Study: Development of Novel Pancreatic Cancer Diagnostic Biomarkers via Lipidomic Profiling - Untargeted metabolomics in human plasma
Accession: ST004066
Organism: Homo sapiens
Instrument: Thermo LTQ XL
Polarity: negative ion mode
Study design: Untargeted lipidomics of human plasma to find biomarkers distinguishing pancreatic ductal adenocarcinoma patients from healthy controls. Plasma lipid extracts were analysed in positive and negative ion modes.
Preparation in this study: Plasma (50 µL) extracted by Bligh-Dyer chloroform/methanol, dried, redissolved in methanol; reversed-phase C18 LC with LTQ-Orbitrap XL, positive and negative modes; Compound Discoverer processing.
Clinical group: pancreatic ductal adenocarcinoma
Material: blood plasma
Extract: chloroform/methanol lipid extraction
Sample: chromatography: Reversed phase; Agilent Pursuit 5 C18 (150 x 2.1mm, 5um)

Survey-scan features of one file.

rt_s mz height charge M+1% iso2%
66 162.9 3.0e5 - - -
69 103.0 1.6e6 - - -
69 105.0 5.4e5 - - -
69 228.9 2.9e5 - - -
70 129.0 3.6e5 - - -
71 170.9 4.8e5 - - -
71 238.9 4.2e5 - - -
72 179.1 4.0e6 1 7 13
72 113.0 2.9e6 - - -
74 225.1 3.7e6 - - -
74 157.0 4.5e5 - - -
74 249.0 3.1e5 - - -
74 293.0 2.9e5 - - -
76 89.0 6.4e5 - - -
77 269.1 1.1e6 - - -
77 103.0 5.1e5 - - -
77 147.0 3.7e5 - - -
77 257.1 3.6e5 - - -
77 207.1 2.2e5 - - -
79 150.9 3.4e5 - - -
79 210.8 2.0e5 - - -
79 152.9 3.4e5 - - -
79 108.9 1.6e5 - - -
81 367.2 9.0e5 - - -
82 129.1 1.2e6 - - -
82 344.0 1.5e5 - - -
87 369.2 4.0e5 - - -
87 162.8 5.7e5 - - -
87 195.8 3.0e5 - - -
88 160.8 5.6e5 - - -
88 197.8 3.7e5 - - -
88 397.2 2.4e5 - - -
88 164.8 1.9e5 - - -
88 199.8 1.8e5 - - -
95 242.2 3.1e5 - - -
98 239.1 5.9e5 - - -
103 410.2 3.6e6 1 23 -
103 412.2 1.1e6 1 22 -
103 241.1 2.0e6 1 12 -
103 299.1 2.0e5 - - -
106 420.2 3.2e6 1 24 -
106 91.0 9.1e5 - - -
106 374.2 4.2e5 - - -
111 154.9 1.2e5 - - -
114 152.9 2.0e5 - - -
114 105.0 9.5e4 - - -
115 161.0 9.1e4 - - -
119 255.8 1.7e5 - - -
119 195.8 1.3e5 - - -
123 293.2 1.7e6 1 18 -
123 329.2 8.0e5 1 18 30
123 191.1 4.6e5 - - -
123 239.1 1.7e5 - - -
123 351.1 1.7e5 - - -
124 219.8 1.3e5 - - -
125 257.8 1.7e5 - - -
131 215.0 8.6e4 - - -
132 161.0 9.0e4 - - -
132 97.0 8.3e4 - - -
139 187.1 9.5e4 - - -
141 91.0 9.2e5 - - -
141 164.9 1.9e5 - - -
141 105.0 1.6e5 - - -
141 170.9 1.2e5 - - -
141 141.0 1.2e5 - - -
141 131.0 1.0e5 - - -
141 215.0 8.4e4 - - -
141 232.9 8.3e4 - - -
141 166.9 7.8e4 - - -
144 91.0 7.2e5 - - -
144 103.0 4.6e5 - - -
144 311.2 1.4e5 - - -
147 267.1 1.4e5 - - -
148 448.3 6.3e4 - - -
156 91.0 1.1e6 - - -
156 175.0 2.7e5 - - -
156 242.9 1.0e5 - - -
156 238.9 1.0e5 - - -
156 243.2 7.2e4 - - -
159 265.1 1.2e5 - - -
160 159.0 7.2e4 - - -
162 233.2 1.7e5 - - -
164 243.2 7.2e4 - - -
168 215.2 1.1e5 - - -
168 187.1 8.3e4 - - -
170 113.0 1.0e6 - - -
170 91.0 8.8e5 - - -
170 181.0 1.9e5 - - -
170 213.0 1.3e5 - - -
170 249.0 1.1e5 - - -
170 239.2 9.9e4 - - -
170 201.1 9.1e4 - - -
175 239.1 5.8e5 - - -
177 311.2 1.6e5 - - -
185 391.3 6.8e6 1 26 3
185 427.3 2.1e6 1 24 -
185 429.3 6.5e5 1 24 -
185 459.3 3.3e5 - - -
185 449.3 2.7e5 - - -
185 454.3 2.3e5 - - -
